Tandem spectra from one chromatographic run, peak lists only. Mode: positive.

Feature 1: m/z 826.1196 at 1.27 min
#Mass	Height
188.0711	317
189.0733	41
203.1399	30
205.0971	191
622.0295	999
623.0316	146

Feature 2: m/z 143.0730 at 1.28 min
#Mass	Height
89.0360	65
90.0469	84
91.0544	515
103.0540	39
115.0541	999
116.0557	160
117.0587	562
118.0658	232
127.0538	47
128.0506	85
129.0543	35
140.0492	49
141.0568	78
143.0732	795

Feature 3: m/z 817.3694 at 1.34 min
#Mass	Height
188.0711	373
189.0733	49
205.0978	999
206.1005	142
409.1875	36

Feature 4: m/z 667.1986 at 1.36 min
#Mass	Height
188.0719	38
205.0961	47
277.0292	116
332.0270	45
402.0864	35
418.0891	35
445.0972	39
446.0776	85
463.1061	234
464.1066	104
465.1102	51
622.0292	999
623.0321	152

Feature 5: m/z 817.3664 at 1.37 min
#Mass	Height
188.0704	363
189.0739	46
205.0975	999
206.1006	115
409.1876	68

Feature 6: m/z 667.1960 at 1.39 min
#Mass	Height
188.0717	47
205.0976	35
277.0274	137
332.0334	54
446.0840	72
463.1062	325
464.1066	101
465.1099	46
622.0295	999
623.0322	155

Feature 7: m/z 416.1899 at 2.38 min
#Mass	Height
70.0651	30
110.0704	525
111.0736	31
120.0798	643
121.0832	63
129.1013	44
156.0762	999
157.0789	78
285.1338	43
303.1439	93
416.1898	69

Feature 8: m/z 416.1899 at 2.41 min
#Mass	Height
84.0804	34
110.0704	538
111.0726	41
120.0798	686
121.0836	63
129.1010	80
156.0760	999
157.0781	73
169.1327	31
257.1385	35
285.1335	47
303.1427	88
416.1901	48

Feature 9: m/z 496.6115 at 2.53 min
#Mass	Height
70.0656	119
86.0960	31
110.0709	39
127.0863	242
129.1012	97
133.0602	50
141.1014	35
155.0812	455
156.0831	46
181.0966	50
209.0907	34
213.0865	98
230.1133	999
231.1171	85
240.1706	40
268.1676	31

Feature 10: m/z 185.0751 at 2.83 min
#Mass	Height
108.0446	303
113.9671	96
114.0380	470
118.0658	74
124.8970	72
125.0733	120
131.9743	101
135.0912	52
136.9512	56
140.0555	60
142.0680	52
168.0494	999
169.0516	53
185.0777	88

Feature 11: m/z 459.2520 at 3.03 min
#Mass	Height
70.0665	502
84.0822	138
86.0980	232
110.0729	321
116.0723	999
129.1040	544
166.0636	140
183.1516	455
199.1108	91
203.1057	114
207.1264	180
209.1425	128
211.1465	177
227.1070	95
235.1222	517
330.6993	143
449.2209	134
454.2716	120

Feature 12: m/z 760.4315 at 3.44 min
#Mass	Height
169.0948	65
171.1474	46
199.1410	105
217.1306	130
245.1104	999
246.1134	121
270.1776	95
296.1568	51
316.1614	82
367.2290	73
392.1756	84
486.3008	66
489.2272	503
490.2299	157
514.2954	124
560.2630	171
561.2663	58
758.3967	253

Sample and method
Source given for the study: food metagenome
Acquired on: maXis
Study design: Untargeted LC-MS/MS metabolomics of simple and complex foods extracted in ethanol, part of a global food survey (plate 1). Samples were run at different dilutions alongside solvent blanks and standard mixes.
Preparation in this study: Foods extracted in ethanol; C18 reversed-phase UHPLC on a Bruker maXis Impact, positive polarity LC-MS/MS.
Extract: ethanol
Dose: 1x dilution
Method: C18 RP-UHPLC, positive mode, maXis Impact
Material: food
Data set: FOOD Project - Plate 1
